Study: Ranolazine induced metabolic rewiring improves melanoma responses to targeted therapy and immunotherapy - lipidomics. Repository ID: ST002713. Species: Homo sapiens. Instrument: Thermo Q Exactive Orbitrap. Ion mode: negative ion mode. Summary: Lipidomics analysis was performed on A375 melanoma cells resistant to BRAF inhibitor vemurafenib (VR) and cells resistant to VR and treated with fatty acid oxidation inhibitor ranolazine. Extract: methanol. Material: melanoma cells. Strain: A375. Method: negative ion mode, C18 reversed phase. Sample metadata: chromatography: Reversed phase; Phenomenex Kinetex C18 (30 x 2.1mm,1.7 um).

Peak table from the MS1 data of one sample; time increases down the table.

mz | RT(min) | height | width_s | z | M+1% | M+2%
318.974 | 0.52 | 1.7e4 | 10 | - | - | -
168.002 | 0.52 | 1.2e5 | 7 | - | - | -
189.039 | 0.53 | 2.6e4 | 3 | - | - | -
239.067 | 0.53 | 7.7e3 | 3 | - | - | -
256.200 | 0.54 | 7.5e3 | 9 | - | - | -
403.271 | 0.54 | 7.4e3 | 8 | - | - | -
260.963 | 0.54 | 7.2e3 | 4 | - | - | -
297.280 | 0.55 | 5.5e3 | 7 | - | - | -
211.059 | 0.56 | 6.9e3 | 4 | - | - | -
331.000 | 0.56 | 6.5e3 | 3 | - | - | -
253.108 | 0.56 | 6.2e3 | 3 | - | - | -
390.294 | 0.56 | 2.8e4 | 32 | - | - | -
255.222 | 0.56 | 1.4e4 | 10 | - | - | -
148.076 | 0.56 | 9.0e3 | 8 | - | - | -
331.140 | 0.57 | 8.5e3 | 6 | - | - | -
345.156 | 0.57 | 8.3e3 | 6 | - | - | -
203.904 | 0.57 | 7.3e3 | 4 | - | - | -
333.208 | 0.57 | 6.1e3 | 4 | - | - | -
221.082 | 0.57 | 5.9e3 | 3 | - | - | -
283.281 | 0.57 | 5.9e3 | 6 | - | - | -
255.247 | 0.58 | 1.4e4 | 7 | - | - | -
174.946 | 0.58 | 1.2e4 | 30 | - | - | -
182.921 | 0.58 | 9.7e3 | 6 | - | - | -
232.062 | 0.58 | 8.4e3 | 10 | - | - | -
593.123 | 0.58 | 6.9e3 | 6 | - | - | -
130.058 | 0.58 | 6.1e3 | 3 | - | - | -
195.066 | 0.59 | 6.5e3 | 5 | - | - | -
206.906 | 0.59 | 6.5e3 | 4 | - | - | -
226.145 | 0.59 | 6.4e3 | 3 | - | - | -
299.187 | 0.60 | 8.1e3 | 8 | - | - | -
251.129 | 0.60 | 7.7e3 | 3 | - | - | -
325.079 | 0.60 | 6.9e3 | 9 | - | - | -
168.920 | 0.60 | 6.8e3 | 3 | - | - | -
328.985 | 0.60 | 5.6e3 | 3 | - | - | -
202.029 | 0.60 | 9.5e3 | 6 | - | - | -
432.948 | 0.60 | 9.4e3 | 4 | - | - | -
180.077 | 0.60 | 8.8e3 | 7 | - | - | -
462.938 | 0.60 | 5.7e3 | 3 | - | - | -
210.113 | 0.60 | 5.4e3 | 4 | - | - | -
313.130 | 0.60 | 5.3e3 | 4 | - | - | -
163.076 | 0.62 | 7.8e3 | 8 | - | - | -
218.958 | 0.62 | 5.3e3 | 3 | - | - | -
228.124 | 0.62 | 8.5e3 | 7 | - | - | -
237.974 | 0.62 | 8.4e3 | 6 | - | - | -
237.150 | 0.62 | 7.3e3 | 7 | - | - | -
142.086 | 0.62 | 7.0e3 | 4 | - | - | -
228.169 | 0.62 | 6.7e3 | 6 | - | - | -
178.959 | 0.62 | 6.6e3 | 8 | - | - | -
129.975 | 0.62 | 5.5e3 | 4 | - | - | -
182.950 | 0.63 | 2.1e4 | 10 | - | - | -
311.296 | 0.63 | 8.0e3 | 9 | - | - | -
179.093 | 0.63 | 6.6e3 | 3 | - | - | -
250.156 | 0.63 | 5.9e3 | 3 | - | - | -
213.124 | 0.64 | 6.6e3 | 3 | - | - | -
289.166 | 0.64 | 5.8e3 | 6 | - | - | -
161.071 | 0.64 | 8.1e3 | 7 | - | - | -
301.130 | 0.64 | 7.6e3 | 6 | - | - | -
196.097 | 0.64 | 6.8e3 | 3 | - | - | -
270.164 | 0.64 | 5.6e3 | 8 | - | - | -
134.894 | 0.65 | 1.2e5 | 4 | - | - | -
154.098 | 0.65 | 8.5e3 | 8 | - | - | -
235.961 | 0.65 | 7.1e3 | 6 | - | - | -
157.061 | 0.65 | 6.2e3 | 5 | - | - | -
213.908 | 0.66 | 4.1e4 | 39 | - | - | -
229.181 | 0.66 | 1.2e4 | 10 | - | - | -
202.029 | 0.66 | 8.6e3 | 4 | - | - | -
179.071 | 0.66 | 2.0e4 | 121 | - | - | -
297.047 | 0.66 | 1.6e4 | 67 | - | - | -
213.077 | 0.66 | 1.4e4 | 10 | - | - | -
357.192 | 0.66 | 1.3e4 | 6 | - | - | -
294.914 | 0.66 | 9.4e3 | 15 | - | - | -
283.156 | 0.66 | 8.9e3 | 5 | - | - | -
165.055 | 0.66 | 8.3e3 | 8 | - | - | -
218.999 | 0.66 | 7.9e3 | 8 | - | - | -
506.902 | 0.66 | 6.7e3 | 7 | - | - | -
212.910 | 0.67 | 3.6e4 | 31 | - | - | -
166.993 | 0.67 | 2.1e4 | 123 | - | - | -
441.167 | 0.67 | 1.9e4 | 10 | - | - | -
180.923 | 0.67 | 1.5e4 | 23 | - | - | -
367.935 | 0.67 | 1.2e4 | 4 | - | - | -
245.140 | 0.67 | 1.1e4 | 9 | - | - | -
271.156 | 0.67 | 1.1e4 | 11 | - | - | -
127.075 | 0.67 | 9.2e3 | 11 | - | - | -
188.129 | 0.67 | 8.7e3 | 7 | - | - | -
238.975 | 0.67 | 8.2e3 | 2 | - | - | -
417.060 | 0.68 | 3.7e4 | 3 | 3 | 44 | -
417.244 | 0.68 | 3.5e4 | 5 | - | - | -
164.895 | 0.68 | 2.1e4 | 32 | - | - | -
347.040 | 0.68 | 1.5e4 | 21 | - | - | -
299.259 | 0.68 | 1.4e4 | 31 | - | - | -
222.125 | 0.68 | 1.4e4 | 32 | - | - | -
139.050 | 0.68 | 1.3e4 | 12 | - | - | -
162.066 | 0.68 | 1.2e4 | 33 | - | - | -
221.129 | 0.68 | 1.1e4 | 28 | - | - | -
373.130 | 0.68 | 9.7e3 | 7 | - | - | -
194.082 | 0.68 | 7.8e3 | 10 | - | - | -
144.056 | 0.68 | 7.3e3 | 11 | - | - | -
417.132 | 0.69 | 9.7e4 | 3 | - | - | -
151.087 | 0.69 | 2.7e4 | 42 | - | - | -
416.922 | 0.69 | 2.1e4 | 7 | - | - | -
204.904 | 0.69 | 1.9e4 | 32 | - | - | -
246.981 | 0.69 | 1.3e4 | 10 | - | - | -
474.073 | 0.69 | 1.2e4 | 3 | - | - | -
146.081 | 0.69 | 1.2e4 | 24 | - | - | -
234.125 | 0.69 | 1.2e4 | 17 | - | - | -
139.039 | 0.69 | 9.8e3 | 11 | - | - | -
221.958 | 0.69 | 9.5e3 | 6 | - | - | -
180.102 | 0.69 | 9.1e3 | 11 | - | - | -
178.061 | 0.69 | 8.9e3 | 4 | - | - | -
282.245 | 0.69 | 7.5e3 | 7 | - | - | -
302.903 | 0.69 | 6.9e3 | 3 | - | - | -
158.089 | 0.69 | 1.6e4 | 50 | - | - | -
161.071 | 0.69 | 1.2e4 | 3 | - | - | -
211.145 | 0.69 | 1.1e4 | 18 | - | - | -
168.920 | 0.69 | 9.9e3 | 4 | - | - | -
247.119 | 0.69 | 9.5e3 | 4 | - | - | -
185.092 | 0.69 | 9.0e3 | 14 | - | - | -
325.165 | 0.69 | 8.6e3 | 4 | - | - | -
183.113 | 0.70 | 2.8e4 | 41 | - | - | -
155.082 | 0.70 | 2.4e4 | 7 | - | - | -
135.055 | 0.70 | 1.7e4 | 16 | - | - | -
416.913 | 0.70 | 1.7e4 | 3 | - | - | -
237.974 | 0.70 | 1.7e4 | 6 | - | - | -
214.905 | 0.70 | 1.4e4 | 12 | - | - | -
250.120 | 0.70 | 1.2e4 | 2 | - | - | -
152.082 | 0.70 | 1.1e4 | 13 | - | - | -
180.077 | 0.70 | 1.1e4 | 4 | - | - | -
235.134 | 0.70 | 1.0e4 | 11 | - | - | -
221.067 | 0.70 | 9.6e3 | 5 | - | - | -
163.039 | 0.70 | 9.6e3 | 6 | - | - | -
149.071 | 0.70 | 3.9e4 | 46 | - | - | -
354.062 | 0.70 | 2.5e4 | 35 | - | - | -
358.870 | 0.70 | 1.9e4 | 13 | - | - | -
177.102 | 0.70 | 9.8e3 | 5 | - | - | -
221.082 | 0.70 | 8.6e3 | 4 | - | - | -
250.156 | 0.70 | 8.4e3 | 5 | - | - | -
236.104 | 0.70 | 7.9e3 | 5 | - | - | -
142.019 | 0.71 | 1.0e5 | 13 | - | - | -
491.193 | 0.71 | 4.7e4 | 11 | 1 | 28 | -
285.932 | 0.71 | 1.5e4 | 21 | - | - | -
169.050 | 0.71 | 1.3e4 | 12 | - | - | -
163.076 | 0.71 | 1.0e4 | 5 | - | - | -
200.903 | 0.71 | 9.6e3 | 8 | - | - | -
156.102 | 0.71 | 8.9e3 | 4 | - | - | -
252.096 | 0.71 | 7.3e3 | 3 | - | - | -
143.045 | 0.72 | 4.8e4 | 28 | - | - | -
164.082 | 0.72 | 4.3e4 | 39 | - | - | -
167.082 | 0.72 | 3.1e4 | 42 | - | - | -
169.097 | 0.72 | 2.4e4 | 37 | - | - | -
127.050 | 0.72 | 1.3e4 | 6 | - | - | -
192.981 | 0.72 | 1.2e4 | 13 | - | - | -
313.130 | 0.72 | 1.0e4 | 4 | - | - | -
320.914 | 0.72 | 1.0e4 | 10 | - | - | -
154.098 | 0.72 | 1.0e4 | 4 | - | - | -
203.904 | 0.72 | 1.0e4 | 4 | - | - | -
136.039 | 0.72 | 9.9e3 | 5 | - | - | -
165.055 | 0.72 | 8.9e3 | 7 | - | - | -
178.884 | 0.72 | 8.0e3 | 7 | - | - | -
143.070 | 0.72 | 1.3e5 | 25 | - | - | -
129.091 | 0.72 | 5.0e4 | 24 | - | - | -
153.102 | 0.72 | 4.7e4 | 40 | - | - | -
137.071 | 0.72 | 4.2e4 | 47 | - | - | -
160.892 | 0.72 | 3.1e4 | 38 | - | - | -
209.129 | 0.72 | 1.9e4 | 11 | - | - | -
160.973 | 0.72 | 1.4e4 | 22 | - | - | -
182.093 | 0.72 | 1.4e4 | 24 | - | - | -
295.912 | 0.72 | 1.3e4 | 23 | - | - | -
188.082 | 0.72 | 1.2e4 | 26 | - | - | -
192.077 | 0.72 | 1.2e4 | 11 | - | - | -
168.042 | 0.72 | 1.2e4 | 18 | - | - | -
248.141 | 0.72 | 1.2e4 | 17 | - | - | -
191.093 | 0.72 | 1.1e4 | 12 | - | - | -
197.081 | 0.72 | 1.1e4 | 16 | - | - | -
166.050 | 0.72 | 9.1e3 | 2 | - | - | -
304.940 | 0.72 | 8.3e3 | 7 | - | - | -
176.858 | 0.72 | 7.7e3 | 4 | - | - | -
157.097 | 0.73 | 1.8e4 | 33 | - | - | -
183.066 | 0.73 | 1.2e4 | 18 | - | - | -
212.129 | 0.73 | 9.5e3 | 17 | - | - | -
228.124 | 0.73 | 9.4e3 | 3 | - | - | -
195.905 | 0.74 | 1.6e4 | 21 | - | - | -
198.113 | 0.74 | 1.4e4 | 22 | - | - | -
186.113 | 0.74 | 1.2e4 | 52 | - | - | -
261.135 | 0.74 | 9.8e3 | 14 | - | - | -
165.102 | 0.74 | 9.8e3 | 3 | - | - | -
228.160 | 0.74 | 9.8e3 | 13 | - | - | -
271.941 | 0.74 | 7.6e3 | 4 | - | - | -
144.066 | 0.74 | 2.7e4 | 39 | - | - | -
159.978 | 0.74 | 1.5e4 | 14 | - | - | -
205.109 | 0.74 | 1.4e4 | 28 | - | - | -
367.936 | 0.74 | 1.2e4 | 3 | - | - | -
376.918 | 0.74 | 1.2e4 | 2 | - | - | -
187.009 | 0.74 | 1.0e4 | 5 | - | - | -
236.948 | 0.74 | 1.0e4 | 32 | - | - | -
386.943 | 0.74 | 9.4e3 | 3 | - | - | -
593.123 | 0.74 | 9.2e3 | 3 | - | - | -
417.085 | 0.75 | 1.6e4 | 3 | - | - | -
505.988 | 0.75 | 1.4e4 | 17 | - | - | -
202.903 | 0.75 | 1.3e4 | 29 | - | - | -
210.124 | 0.75 | 1.1e4 | 24 | - | - | -
387.167 | 0.75 | 8.7e3 | 6 | - | - | -
171.113 | 0.75 | 8.1e3 | 9 | - | - | -
198.905 | 0.75 | 1.2e4 | 15 | - | - | -
389.183 | 0.75 | 9.7e3 | 4 | - | - | -
241.224 | 0.75 | 8.7e3 | 6 | - | - | -
456.116 | 0.76 | 3.7e4 | 11 | - | - | -
154.086 | 0.76 | 2.3e4 | 49 | - | - | -
132.056 | 0.76 | 2.3e4 | 35 | - | - | -
138.055 | 0.76 | 1.8e4 | 41 | - | - | -
137.023 | 0.76 | 1.2e4 | 39 | - | - | -
132.922 | 0.76 | 1.2e4 | 26 | - | - | -
142.086 | 0.76 | 1.1e4 | 8 | - | - | -
238.910 | 0.76 | 7.3e3 | 4 | - | - | -
327.181 | 0.76 | 7.2e3 | 3 | - | - | -
170.118 | 0.77 | 1.9e4 | 50 | - | - | -
212.104 | 0.77 | 1.6e4 | 32 | - | - | -
343.212 | 0.77 | 1.1e4 | 6 | - | - | -
169.061 | 0.77 | 1.0e4 | 12 | - | - | -
473.056 | 0.77 | 1.0e4 | 3 | - | - | -
313.166 | 0.77 | 9.7e3 | 2 | - | - | -
225.025 | 0.77 | 9.6e3 | 3 | - | - | -
420.130 | 0.77 | 1.2e5 | 14 | 1 | 27 | -
483.057 | 0.77 | 7.6e4 | 10 | 1 | 39 | -
439.136 | 0.77 | 3.1e4 | 13 | 1 | 42 | -
715.276 | 0.77 | 2.6e4 | 7 | 1 | 68 | -
254.959 | 0.77 | 1.3e4 | 25 | - | - | -
318.877 | 0.77 | 1.2e4 | 9 | - | - | -
139.050 | 0.77 | 1.2e4 | 24 | - | - | -
289.129 | 0.77 | 1.0e4 | 17 | - | - | -
415.094 | 0.77 | 1.0e4 | 4 | - | - | -
230.977 | 0.77 | 1.0e4 | 9 | - | - | -
228.168 | 0.77 | 1.0e4 | 5 | - | - | -
143.107 | 0.78 | 1.0e5 | 32 | - | - | -
418.326 | 0.78 | 2.7e4 | 31 | - | - | -
613.374 | 0.78 | 1.5e4 | 6 | - | - | -
723.262 | 0.78 | 1.1e4 | 4 | - | - | -
253.181 | 0.78 | 1.1e4 | 17 | - | - | -
127.014 | 0.78 | 1.0e4 | 21 | - | - | -
380.935 | 0.78 | 1.0e4 | 5 | - | - | -
220.960 | 0.78 | 1.0e4 | 3 | - | - | -
206.906 | 0.78 | 9.6e3 | 11 | - | - | -
344.244 | 0.78 | 9.6e3 | 3 | - | - | -
134.896 | 0.78 | 9.0e3 | 33 | - | - | -
136.890 | 0.79 | 1.2e5 | 8 | - | - | -
194.905 | 0.79 | 8.3e4 | 29 | - | - | -
251.092 | 0.79 | 7.3e4 | 13 | 1 | 15 | -
400.141 | 0.79 | 4.0e4 | 13 | - | - | -
534.094 | 0.79 | 3.8e4 | 12 | 1 | 33 | -
156.980 | 0.79 | 2.1e4 | 15 | - | - | -
416.272 | 0.79 | 1.7e4 | 4 | - | - | -
212.849 | 0.79 | 1.2e4 | 35 | - | - | -
171.077 | 0.79 | 1.1e4 | 5 | - | - | -
357.155 | 0.79 | 8.2e3 | 4 | - | - | -
455.111 | 0.79 | 1.5e5 | 13 | - | - | -
203.023 | 0.79 | 5.1e4 | 100 | - | - | -
127.086 | 0.79 | 3.4e4 | 33 | - | - | -
418.046 | 0.79 | 3.1e4 | 4 | - | - | -
474.073 | 0.79 | 1.4e4 | 6 | - | - | -
144.074 | 0.79 | 1.2e4 | 33 | - | - | -
259.082 | 0.79 | 1.1e4 | 20 | - | - | -
198.905 | 0.79 | 1.1e4 | 10 | - | - | -
243.088 | 0.79 | 1.1e4 | 4 | - | - | -
331.176 | 0.79 | 1.0e4 | 10 | - | - | -
203.904 | 0.79 | 8.9e3 | 6 | - | - | -
178.098 | 0.80 | 5.0e4 | 40 | - | - | -
202.026 | 0.80 | 4.0e4 | 93 | - | - | -
174.992 | 0.80 | 3.2e4 | 50 | - | - | -
390.132 | 0.80 | 3.1e4 | 12 | - | - | -
482.061 | 0.80 | 2.4e4 | 7 | - | - | -
416.261 | 0.80 | 2.4e4 | 4 | - | - | -
417.392 | 0.80 | 2.4e4 | 12 | - | - | -
179.082 | 0.80 | 2.1e4 | 13 | - | - | -
207.113 | 0.80 | 1.9e4 | 36 | - | - | -
134.035 | 0.80 | 1.4e4 | 30 | - | - | -
232.061 | 0.80 | 1.3e4 | 6 | - | - | -
231.124 | 0.80 | 1.3e4 | 17 | - | - | -
133.040 | 0.80 | 1.2e4 | 20 | - | - | -
146.071 | 0.80 | 1.2e4 | 29 | - | - | -
220.109 | 0.80 | 1.2e4 | 25 | - | - | -
174.066 | 0.80 | 1.2e4 | 19 | - | - | -
127.050 | 0.80 | 1.2e4 | 21 | - | - | -
136.050 | 0.80 | 1.2e4 | 20 | - | - | -
314.198 | 0.80 | 1.1e4 | 4 | - | - | -
238.975 | 0.80 | 1.1e4 | 14 | - | - | -
199.108 | 0.80 | 1.1e4 | 8 | - | - | -
147.019 | 0.80 | 8.8e3 | 18 | - | - | -
346.056 | 0.81 | 3.1e4 | 39 | - | - | -
145.049 | 0.81 | 2.6e4 | 17 | - | - | -
165.066 | 0.81 | 2.0e4 | 17 | - | - | -
455.065 | 0.81 | 1.9e4 | 14 | - | - | -
377.914 | 0.81 | 1.4e4 | 11 | - | - | -
193.098 | 0.81 | 1.3e4 | 13 | - | - | -
257.151 | 0.81 | 1.1e4 | 9 | - | - | -
187.061 | 0.81 | 1.0e4 | 6 | - | - | -
181.946 | 0.81 | 2.8e4 | 39 | - | - | -
137.891 | 0.81 | 1.8e4 | 26 | - | - | -
151.039 | 0.81 | 1.7e4 | 25 | - | - | -
475.072 | 0.81 | 1.4e4 | 7 | - | - | -
183.077 | 0.81 | 1.3e4 | 31 | - | - | -
208.109 | 0.81 | 1.2e4 | 28 | - | - | -
168.077 | 0.81 | 8.7e3 | 9 | - | - | -
161.035 | 0.81 | 8.7e3 | 46 | - | - | -
242.184 | 0.81 | 7.5e3 | 6 | - | - | -
144.056 | 0.81 | 7.2e3 | 3 | - | - | -
180.077 | 0.82 | 1.1e4 | 12 | - | - | -
177.102 | 0.82 | 7.4e3 | 4 | - | - | -
176.949 | 0.82 | 7.2e3 | 3 | - | - | -
416.913 | 0.83 | 2.3e4 | 7 | - | - | -
178.858 | 0.83 | 2.3e4 | 28 | - | - | -
433.149 | 0.83 | 2.0e4 | 18 | - | - | -
132.899 | 0.83 | 2.0e4 | 21 | - | - | -
206.093 | 0.83 | 1.4e4 | 7 | - | - | -
459.062 | 0.83 | 1.4e4 | 12 | - | - | -
192.077 | 0.83 | 1.3e4 | 12 | - | - | -
239.092 | 0.83 | 1.2e4 | 7 | - | - | -
191.093 | 0.83 | 1.1e4 | 4 | - | - | -
165.102 | 0.83 | 9.1e3 | 17 | - | - | -
311.295 | 0.83 | 8.8e3 | 8 | - | - | -
389.183 | 0.83 | 8.4e3 | 5 | - | - | -
179.093 | 0.83 | 6.7e3 | 3 | - | - | -
204.114 | 0.83 | 1.5e4 | 22 | - | - | -
202.098 | 0.83 | 1.5e4 | 18 | - | - | -
224.140 | 0.83 | 1.3e4 | 23 | - | - | -
175.962 | 0.83 | 1.2e4 | 57 | - | - | -
147.055 | 0.83 | 1.2e4 | 30 | - | - | -
223.145 | 0.83 | 9.8e3 | 24 | - | - | -
247.120 | 0.83 | 9.8e3 | 7 | - | - | -
287.994 | 0.83 | 9.1e3 | 5 | - | - | -
152.082 | 0.83 | 9.1e3 | 12 | - | - | -
218.999 | 0.83 | 7.8e3 | 2 | - | - | -
150.066 | 0.84 | 4.8e4 | 17 | - | - | -
125.071 | 0.84 | 2.5e4 | 38 | - | - | -
176.082 | 0.84 | 2.4e4 | 35 | - | - | -
195.113 | 0.84 | 2.0e4 | 36 | - | - | -
194.093 | 0.84 | 1.7e4 | 20 | - | - | -
176.959 | 0.84 | 1.5e4 | 57 | - | - | -
248.140 | 0.84 | 1.1e4 | 13 | - | - | -
373.130 | 0.84 | 1.0e4 | 8 | - | - | -
282.245 | 0.84 | 6.2e3 | 4 | - | - | -
156.894 | 0.85 | 3.0e4 | 38 | - | - | -
236.140 | 0.85 | 1.8e4 | 24 | - | - | -
197.129 | 0.85 | 1.5e4 | 28 | - | - | -
203.093 | 0.85 | 1.4e4 | 25 | - | - | -
137.035 | 0.85 | 1.1e4 | 31 | - | - | -
261.135 | 0.85 | 9.7e3 | 7 | - | - | -
255.087 | 0.85 | 9.5e3 | 5 | - | - | -
417.226 | 0.85 | 9.2e3 | 2 | - | - | -
218.958 | 0.85 | 8.6e3 | 22 | - | - | -
166.061 | 0.85 | 7.9e3 | 3 | - | - | -
154.097 | 0.85 | 7.5e3 | 4 | - | - | -
289.166 | 0.85 | 7.5e3 | 2 | - | - | -
180.855 | 0.85 | 7.1e3 | 6 | - | - | -
180.859 | 0.85 | 3.0e4 | 35 | - | - | -
417.059 | 0.85 | 1.9e4 | 7 | - | - | -
283.029 | 0.85 | 1.1e4 | 11 | - | - | -
301.906 | 0.85 | 1.1e4 | 34 | - | - | -
228.124 | 0.85 | 1.0e4 | 16 | - | - | -
399.981 | 0.85 | 9.6e3 | 8 | - | - | -
331.213 | 0.85 | 9.2e3 | 2 | - | - | -
167.107 | 0.85 | 8.0e3 | 5 | - | - | -
151.075 | 0.85 | 7.8e3 | 7 | - | - | -
255.135 | 0.86 | 1.5e4 | 24 | - | - | -
192.114 | 0.86 | 1.3e4 | 33 | - | - | -
505.988 | 0.86 | 1.2e4 | 9 | - | - | -
253.181 | 0.86 | 1.2e4 | 7 | - | - | -
169.061 | 0.86 | 1.0e4 | 17 | - | - | -
189.979 | 0.86 | 7.3e3 | 3 | - | - | -
197.093 | 0.87 | 2.2e4 | 35 | - | - | -
316.213 | 0.87 | 1.5e4 | 14 | - | - | -
179.859 | 0.87 | 1.1e4 | 36 | - | - | -
314.198 | 0.87 | 9.2e3 | 7 | - | - | -
431.300 | 0.87 | 8.8e3 | 3 | - | - | -
325.078 | 0.87 | 6.3e3 | 2 | - | - | -
255.247 | 0.87 | 1.5e4 | 3 | - | - | -
593.123 | 0.87 | 7.4e3 | 5 | - | - | -
220.996 | 0.88 | 2.6e4 | 96 | - | - | -
180.102 | 0.88 | 7.9e3 | 9 | - | - | -
147.019 | 0.88 | 7.2e3 | 4 | - | - | -
389.219 | 0.88 | 6.4e3 | 5 | - | - | -
174.860 | 0.89 | 1.7e4 | 39 | - | - | -
182.861 | 0.89 | 1.3e4 | 28 | - | - | -
218.999 | 0.89 | 9.0e3 | 9 | - | - | -
150.001 | 0.89 | 2.2e4 | 125 | - | - | -
177.859 | 0.89 | 1.9e4 | 30 | - | - | -
176.858 | 0.89 | 1.3e4 | 22 | - | - | -
150.889 | 0.89 | 1.2e4 | 26 | - | - | -
287.187 | 0.89 | 8.3e3 | 5 | - | - | -
246.981 | 0.89 | 6.5e3 | 3 | - | - | -
318.981 | 0.90 | 4.7e4 | 9 | - | - | -
362.970 | 0.90 | 1.5e4 | 10 | - | - | -
361.243 | 0.90 | 1.2e4 | 45 | - | - | -
182.856 | 0.90 | 1.0e4 | 26 | - | - | -
177.066 | 0.90 | 9.5e3 | 4 | - | - | -
289.130 | 0.90 | 8.9e3 | 8 | - | - | -
253.108 | 0.90 | 8.6e3 | 3 | - | - | -
431.230 | 0.90 | 7.0e3 | 5 | - | - | -
135.894 | 0.91 | 4.9e4 | 23 | - | - | -
153.066 | 0.91 | 2.1e4 | 37 | - | - | -
237.974 | 0.91 | 2.1e4 | 11 | - | - | -
146.968 | 0.91 | 7.2e3 | 4 | - | - | -
